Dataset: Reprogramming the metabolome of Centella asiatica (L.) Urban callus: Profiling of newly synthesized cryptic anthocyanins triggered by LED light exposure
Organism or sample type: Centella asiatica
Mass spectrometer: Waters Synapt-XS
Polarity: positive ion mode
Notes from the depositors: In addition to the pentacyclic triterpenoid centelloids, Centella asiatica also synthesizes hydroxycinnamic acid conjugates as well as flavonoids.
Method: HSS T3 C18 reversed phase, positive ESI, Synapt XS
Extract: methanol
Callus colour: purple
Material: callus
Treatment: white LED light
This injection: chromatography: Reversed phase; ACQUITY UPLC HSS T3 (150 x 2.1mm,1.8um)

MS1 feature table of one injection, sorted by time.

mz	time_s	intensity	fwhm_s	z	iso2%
309.102	637	3.5e2	2	-	-
501.186	637	2.1e2	3	-	-
553.324	638	2.1e2	3	-	-
199.195	639	2.2e2	1	-	-
249.134	640	4.1e2	3	-	-
354.317	640	3.5e2	31	-	-
680.509	640	2.8e2	3	1	-
177.072	640	2.4e2	4	-	-
174.144	640	2.1e2	11	-	-
235.192	640	2.0e2	2	-	-
528.200	640	2.5e2	3	-	-
227.147	640	2.4e2	2	-	-
528.215	640	2.8e2	2	-	-
546.210	641	3.0e2	3	-	-
194.133	641	2.4e2	3	-	-
542.285	641	2.6e2	2	1	-
370.136	641	3.0e2	2	-	-
352.122	641	2.8e2	2	-	-
599.231	642	2.4e2	3	-	-
430.211	642	3.1e2	3	-	-
380.237	642	2.3e2	2	-	-
380.224	642	2.3e2	1	-	-
385.177	642	2.0e2	1	-	-
503.257	643	3.2e2	2	-	-
685.456	643	2.1e2	3	-	-
424.256	643	3.4e2	3	-	-
429.213	644	6.1e2	3	-	-
280.123	644	3.6e2	10	-	-
187.144	644	3.3e2	25	-	-
430.218	644	3.0e2	2	-	-
747.239	645	3.7e2	1	-	-
599.328	645	2.2e2	1	-	-
351.117	645	6.0e2	3	-	-
747.264	645	5.6e2	2	1	-
527.296	645	3.5e2	3	-	-
370.137	645	2.1e2	2	-	-
369.127	645	4.7e2	3	-	-
501.280	645	2.1e2	3	-	-
199.196	646	2.3e2	9	-	-
200.008	646	2.3e2	8	-	-
599.344	646	2.1e2	1	1	-
224.150	647	3.8e2	16	-	-
359.273	647	2.4e2	6	-	-
331.240	648	5.0e2	5	1	-
309.252	648	4.2e2	5	-	-
194.135	648	2.2e2	8	-	-
501.270	648	3.0e2	3	-	-
200.006	648	2.4e2	4	-	-
229.161	648	2.6e2	1	-	-
631.242	650	5.7e2	3	-	-
437.154	650	3.0e2	2	-	-
648.253	650	6.9e2	3	1	16
631.227	650	6.8e2	2	1	12
1283.410	650	2.2e2	3	1	-
724.542	650	2.1e2	3	1	-
309.263	651	3.6e2	2	-	-
632.223	651	2.7e2	3	-	-
573.301	651	2.2e2	2	-	-
224.147	651	2.7e2	3	-	-
325.135	651	2.4e2	2	-	-
336.034	652	3.5e2	3	-	-
338.030	652	2.4e2	1	-	-
459.230	652	2.5e2	2	-	-
459.223	652	2.4e2	2	-	-
331.238	653	4.2e2	2	-	-
354.317	653	3.6e2	11	-	-
351.113	654	2.0e2	1	-	-
199.198	654	2.2e2	3	-	-
311.245	654	2.2e2	2	-	-
280.124	654	3.0e2	7	-	-
432.281	654	2.9e2	3	1	-
549.189	655	3.1e2	1	-	-
224.147	655	2.8e2	2	-	-
611.357	656	2.8e2	3	1	-
611.376	656	2.2e2	2	1	-
429.217	656	2.0e2	2	-	-
647.296	656	3.3e2	3	1	-
224.150	656	3.2e2	7	-	-
647.284	657	3.8e2	3	1	25
631.262	657	3.7e2	3	-	-
669.273	657	2.4e2	1	1	-
432.276	657	2.1e2	8	-	-
387.139	657	2.9e2	2	-	-
521.165	657	2.2e2	2	-	-
199.197	657	2.1e2	4	-	-
541.306	658	2.3e2	3	-	-
369.131	658	2.2e2	6	-	-
599.333	658	3.4e2	3	-	-
387.145	658	3.4e2	2	-	-
531.210	658	2.3e2	3	-	-
521.179	658	2.2e2	2	-	-
376.265	658	2.0e2	3	-	-
599.322	658	4.2e2	3	1	-
539.352	658	2.0e2	1	-	-
224.148	659	3.2e2	4	-	-
187.143	659	2.8e2	5	-	-
432.284	659	2.1e2	6	-	-
200.006	659	2.0e2	4	-	-
288.206	660	5.4e2	3	-	-
271.179	660	5.3e2	3	-	-
611.356	661	6.2e2	3	1	-
212.184	662	2.5e2	1	-	-
599.328	662	2.3e2	5	-	-
667.428	662	2.1e2	2	-	-
354.318	663	3.4e2	5	-	-
544.183	664	4.1e2	3	-	-
280.125	664	3.2e2	2	-	-
601.187	665	6.9e2	3	-	-
224.151	665	3.7e2	5	-	-
602.181	665	2.0e2	3	1	-
557.321	666	2.9e2	1	-	-
667.420	666	3.1e2	2	-	-
456.231	666	2.1e2	3	-	-
461.184	666	3.6e2	3	1	-
199.194	667	2.4e2	2	-	-
200.007	667	2.3e2	6	-	-
562.137	668	2.8e2	2	-	-
540.153	668	2.6e2	3	-	-
199.199	668	2.1e2	4	-	-
439.810	668	2.1e2	2	2	-
461.190	668	3.1e2	1	-	-
359.276	668	2.0e2	3	-	-
187.146	669	2.7e2	3	-	-
187.143	669	3.5e2	10	-	-
229.163	669	2.8e2	3	-	-
280.123	670	3.3e2	7	-	-
438.276	670	6.4e2	2	-	-
171.164	670	3.0e2	2	-	-
601.328	671	2.9e2	2	-	-
432.281	671	2.1e2	7	-	-
421.243	671	3.9e2	3	-	-
158.112	671	2.1e2	2	-	-
601.341	671	3.6e2	5	1	-
295.255	671	2.8e2	3	-	-
486.101	672	2.7e2	3	-	-
194.136	673	3.1e2	2	-	-
493.057	673	2.9e2	2	-	-
486.088	673	2.5e2	2	-	-
488.095	673	2.2e2	2	-	-
486.111	673	2.3e2	2	-	-
442.316	673	2.2e2	3	-	-
491.058	673	3.7e2	2	-	-
599.326	673	3.2e2	3	-	-
232.157	673	2.4e2	3	-	-
462.321	673	2.2e2	3	-	-
187.141	674	2.2e2	2	-	-
337.195	675	5.9e2	3	1	-
315.204	675	2.5e2	2	-	-
432.282	675	2.1e2	5	-	-
311.252	676	2.3e2	6	-	-
354.318	677	3.8e2	11	-	-
171.165	677	3.6e2	14	-	-
481.360	678	2.2e2	2	-	-
483.843	678	2.0e2	3	-	-
280.122	679	3.3e2	5	-	-
265.257	679	2.2e2	2	-	-
229.165	679	2.3e2	6	-	-
325.137	681	3.7e2	4	-	-
199.196	681	2.6e2	7	-	-
224.149	682	3.3e2	13	-	-
200.006	682	2.4e2	3	-	-
354.318	682	3.7e2	6	-	-
277.242	682	2.4e2	1	-	-
165.130	682	2.0e2	8	-	-
432.284	683	3.7e2	3	-	-
200.007	685	2.1e2	3	-	-
611.365	685	2.6e2	2	-	-
194.135	685	2.4e2	7	-	-
483.231	685	4.0e2	4	1	-
557.324	686	3.2e2	2	-	-
376.268	686	3.7e2	3	-	-
381.224	686	3.3e2	2	-	-
895.325	687	2.2e2	2	-	-
354.311	687	3.0e2	1	-	-
433.291	688	2.8e2	3	-	-
200.009	688	2.7e2	6	-	-
171.166	689	3.2e2	6	-	-
229.164	689	2.2e2	2	-	-
195.156	691	2.8e2	1	-	-
371.235	691	2.1e2	2	-	-
280.123	691	4.0e2	5	-	-
359.272	691	2.1e2	2	-	-
478.273	691	5.6e2	2	1	-
325.137	692	5.2e2	2	-	-
359.278	692	2.0e2	2	-	-
174.148	694	2.0e2	5	-	-
359.270	694	2.8e2	10	-	-
248.192	694	2.0e2	7	-	-
485.244	694	5.5e2	2	1	11
293.239	694	5.1e2	4	-	-
224.149	694	3.2e2	9	-	-
480.283	695	2.3e2	2	-	-
843.488	695	2.7e2	4	-	-
200.008	695	2.2e2	7	-	-
420.298	695	2.6e2	3	-	-
420.311	695	2.1e2	2	1	-
187.144	696	3.1e2	21	-	-
433.273	696	3.1e2	2	-	-
194.135	697	2.3e2	10	-	-
174.143	697	2.0e2	7	-	-
343.145	698	3.8e2	3	-	-
280.119	698	3.4e2	1	-	-
325.137	699	2.8e2	2	-	-
342.139	699	2.0e2	4	-	-
280.123	700	3.4e2	9	-	-
433.277	701	2.2e2	2	-	-
244.158	701	6.4e2	4	-	-
457.307	701	5.0e2	2	-	-
433.291	701	2.6e2	2	-	-
194.134	701	2.2e2	2	-	-
266.197	701	3.0e2	1	-	-
224.149	702	3.3e2	4	-	-
165.128	702	2.1e2	3	-	-
441.185	703	2.3e2	2	-	-
433.285	703	2.2e2	3	-	-
441.196	703	3.0e2	2	-	-
354.316	704	3.6e2	5	-	-
610.300	705	2.2e2	2	-	-
224.151	706	3.0e2	6	-	-
229.161	706	2.9e2	11	-	-
258.139	706	2.1e2	2	-	-
415.176	707	3.3e2	2	-	-
685.255	707	2.0e2	2	-	-
359.276	707	2.4e2	2	-	-
471.302	708	6.0e2	1	1	-
269.233	708	4.2e2	3	-	-
269.237	709	3.3e2	3	-	-
359.271	709	2.6e2	2	-	-
354.313	710	3.4e2	4	-	-
359.267	710	2.3e2	3	-	-
199.198	711	2.4e2	4	-	-
187.144	711	3.6e2	7	-	-
354.319	712	3.2e2	7	-	-
165.130	712	2.4e2	11	-	-
224.154	712	2.8e2	4	-	-
337.267	713	2.1e2	5	-	-
269.237	713	4.0e2	2	-	-
472.308	713	2.8e2	1	-	-
354.312	714	3.3e2	1	-	-
359.272	714	3.0e2	7	-	-
280.121	714	2.9e2	2	-	-
297.268	715	2.1e2	5	-	-
371.179	715	2.0e2	1	-	-
348.304	715	3.7e2	1	-	-
174.145	715	2.2e2	10	-	-
224.149	715	3.0e2	8	-	-
408.262	715	4.4e2	2	-	-
295.255	715	6.1e2	3	1	-
408.268	715	4.0e2	2	-	-
373.224	715	2.3e2	3	-	-
641.241	715	2.2e2	2	-	-
619.252	715	2.1e2	2	-	-
269.235	716	4.3e2	4	-	-
354.262	716	2.4e2	3	-	-
199.200	716	2.1e2	6	-	-
558.322	717	3.1e2	3	-	-
171.165	717	4.2e2	19	-	-
174.144	717	2.6e2	16	-	-
359.279	717	2.6e2	4	-	-
165.130	718	2.5e2	4	-	-
229.163	718	2.0e2	5	-	-
354.319	718	3.6e2	11	-	-
717.284	719	2.1e2	1	-	-
280.123	719	3.4e2	7	-	-
558.302	721	2.8e2	2	1	-
536.322	721	3.5e2	3	-	-
359.277	722	3.0e2	2	-	-
248.194	722	2.1e2	2	-	-
248.188	723	2.4e2	3	-	-
269.236	723	2.4e2	5	-	-
280.128	723	2.2e2	3	-	-
224.151	724	3.1e2	7	-	-
165.128	725	2.6e2	10	-	-
165.132	726	2.5e2	6	-	-
194.136	726	2.2e2	4	-	-
557.351	726	2.5e2	1	-	-
280.124	727	3.5e2	8	-	-
229.163	727	3.0e2	10	-	-
351.246	727	2.0e2	10	-	-
337.306	727	3.3e2	3	-	-
194.133	728	2.2e2	2	-	-
200.008	728	2.2e2	1	-	-
359.266	729	2.4e2	2	-	-
359.273	729	3.3e2	8	-	-
354.318	730	3.7e2	10	-	-
187.144	731	3.8e2	19	-	-
471.318	731	2.7e2	2	-	-
248.191	731	2.7e2	10	-	-
359.270	731	2.1e2	2	-	-
280.124	732	3.4e2	5	-	-
165.129	732	2.3e2	6	-	-
199.198	732	2.0e2	8	-	-
307.120	732	2.1e2	2	-	-
449.309	732	2.0e2	5	-	-
242.308	732	6.3e2	3	-	-
274.302	733	2.2e2	3	-	-
337.300	733	3.5e2	5	-	-
174.145	733	2.7e2	2	-	-
225.154	733	2.1e2	4	-	-
537.342	734	2.4e2	2	-	-
229.160	734	2.1e2	4	-	-
224.150	734	3.4e2	16	-	-
354.311	735	3.2e2	3	-	-
354.322	736	3.0e2	1	-	-
359.273	737	3.0e2	6	-	-
354.329	737	2.6e2	1	-	-
337.303	737	2.5e2	3	-	-
290.295	737	6.2e2	2	-	-
359.279	737	3.2e2	2	-	-
224.148	738	3.2e2	2	-	-
354.316	738	3.7e2	8	-	-
559.324	738	2.2e2	2	1	-
537.348	738	2.2e2	3	-	-
449.306	738	2.3e2	2	-	-
248.192	739	2.5e2	5	-	-
199.197	739	2.3e2	3	-	-
280.120	739	2.9e2	1	-	-
280.123	740	3.2e2	13	-	-
337.299	740	3.0e2	4	-	-
354.319	741	4.4e2	4	-	-
174.144	741	2.5e2	10	-	-
224.149	741	3.3e2	3	-	-
311.253	741	2.1e2	3	-	-
337.305	742	3.1e2	5	-	-
297.267	742	2.5e2	11	-	-
311.247	742	2.3e2	3	-	-
297.272	742	2.0e2	2	-	-
359.273	743	2.5e2	4	-	-
224.152	744	2.6e2	3	-	-
166.113	744	2.4e2	14	-	-
449.309	745	2.3e2	6	1	-
194.136	745	2.5e2	26	-	-
359.265	745	2.2e2	3	-	-
351.240	746	2.2e2	2	-	-
337.301	747	3.1e2	4	-	-
248.190	747	2.5e2	3	-	-
337.265	747	2.3e2	6	-	-
279.184	747	2.4e2	4	-	-
359.275	748	2.9e2	5	-	-
471.296	748	2.1e2	6	-	-
359.270	749	2.9e2	2	-	-
244.250	750	2.5e2	1	-	-
248.191	750	2.4e2	4	-	-
281.274	751	2.2e2	2	-	-
229.218	751	2.1e2	1	-	-
250.200	752	3.8e2	4	-	-
449.311	752	2.1e2	3	-	-
427.234	752	2.2e2	2	-	-
224.147	753	3.5e2	5	-	-
449.310	753	2.4e2	3	-	-
214.275	753	2.4e2	1	-	-
354.319	753	4.0e2	14	-	-
171.166	753	4.3e2	31	-	-
332.311	754	2.5e2	2	-	-
248.195	754	2.9e2	1	-	-
297.270	755	2.5e2	4	-	-
198.204	756	3.7e2	2	-	-
229.160	756	3.2e2	3	-	-
337.268	756	2.3e2	2	-	-
280.120	756	2.5e2	1	-	-
353.262	757	3.1e2	4	-	-
337.298	757	2.1e2	2	-	-
198.200	757	2.1e2	2	-	-
311.245	757	2.7e2	3	-	-
311.251	758	3.3e2	3	-	-
313.266	758	3.3e2	3	-	-
297.268	758	2.5e2	8	-	-
319.254	758	2.1e2	9	-	-
224.150	759	3.5e2	12	-	-
293.239	759	2.1e2	2	-	-
174.144	759	2.1e2	1	-	-
342.136	759	2.2e2	3	-	-
240.255	760	5.9e2	3	-	-
174.147	760	2.4e2	3	-	-
255.179	761	3.1e2	2	-	-
354.315	762	3.8e2	5	-	-
166.114	763	2.2e2	7	-	-
260.190	764	3.4e2	4	-	-
337.259	764	2.2e2	2	-	-
248.191	765	3.3e2	14	-	-
229.163	765	2.4e2	7	-	-
319.248	765	2.4e2	2	-	-
260.195	765	2.1e2	3	-	-
194.136	765	2.8e2	19	-	-
199.198	767	3.0e2	6	-	-
337.263	767	2.2e2	1	-	-
297.266	768	2.8e2	2	-	-
354.318	768	4.1e2	6	-	-
229.159	768	2.0e2	3	-	-
224.155	768	2.7e2	3	-	-
248.197	769	2.6e2	2	-	-
280.290	769	4.8e2	3	-	-
297.270	770	2.2e2	3	-	-
187.144	771	3.8e2	30	-	-
248.195	772	2.9e2	2	-	-
359.271	772	2.9e2	2	-	-
229.163	772	2.2e2	4	-	-
171.165	772	4.0e2	21	-	-
337.266	772	2.7e2	2	-	-
280.120	772	2.4e2	2	-	-
